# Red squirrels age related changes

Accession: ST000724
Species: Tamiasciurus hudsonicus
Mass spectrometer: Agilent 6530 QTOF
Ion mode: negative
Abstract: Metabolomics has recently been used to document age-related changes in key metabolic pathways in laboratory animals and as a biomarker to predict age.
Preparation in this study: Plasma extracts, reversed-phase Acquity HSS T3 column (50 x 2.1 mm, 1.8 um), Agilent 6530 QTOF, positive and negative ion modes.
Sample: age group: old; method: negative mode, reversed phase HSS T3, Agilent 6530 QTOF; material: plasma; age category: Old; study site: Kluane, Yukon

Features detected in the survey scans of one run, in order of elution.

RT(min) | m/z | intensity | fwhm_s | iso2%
1.11 | 171.010 | 4.6e3 | 6 | -
1.11 | 221.065 | 2.3e3 | 5 | -
1.11 | 238.891 | 2.1e3 | 15 | -
1.11 | 230.959 | 1.7e3 | 4 | -
1.11 | 195.045 | 1.5e3 | 6 | -
1.11 | 193.017 | 1.5e3 | 7 | -
1.12 | 280.046 | 2.7e3 | 5 | -
1.12 | 254.980 | 2.1e3 | 5 | -
1.12 | 402.158 | 1.5e3 | 9 | -
1.12 | 238.034 | 2.2e3 | 5 | -
1.12 | 193.068 | 1.9e3 | 5 | -
1.13 | 164.947 | 5.3e3 | 22 | -
1.17 | 174.977 | 4.7e3 | 6 | -
1.17 | 229.033 | 3.6e3 | 5 | -
1.17 | 258.951 | 2.6e3 | 6 | -
1.17 | 176.975 | 1.6e3 | 5 | -
1.17 | 277.860 | 3.2e3 | 6 | -
1.17 | 279.858 | 2.8e3 | 5 | -
1.17 | 185.008 | 2.7e3 | 5 | -
1.18 | 257.028 | 2.5e3 | 4 | -
1.19 | 137.035 | 4.3e3 | 12 | -
1.21 | 167.002 | 5.6e3 | 10 | -
1.21 | 308.097 | 2.3e3 | 7 | -
1.21 | 257.073 | 2.2e3 | 4 | -
1.22 | 185.994 | 4.0e3 | 5 | -
1.22 | 196.023 | 3.6e3 | 5 | -
1.22 | 268.064 | 3.5e3 | 4 | -
1.22 | 240.045 | 3.0e3 | 10 | -
1.22 | 367.933 | 1.5e3 | 7 | -
1.22 | 187.992 | 1.5e3 | 5 | -
1.22 | 129.035 | 5.7e3 | 5 | -
1.22 | 372.105 | 5.0e3 | 5 | -
1.22 | 288.877 | 4.7e3 | 5 | 89
1.22 | 164.011 | 2.6e3 | 7 | -
1.22 | 396.113 | 2.3e3 | 6 | -
1.22 | 411.073 | 1.4e3 | 6 | -
1.22 | 292.872 | 1.3e3 | 3 | -
1.23 | 248.049 | 3.8e3 | 3 | -
1.23 | 252.999 | 1.3e3 | 2 | -
1.24 | 187.017 | 1.5e3 | 9 | -
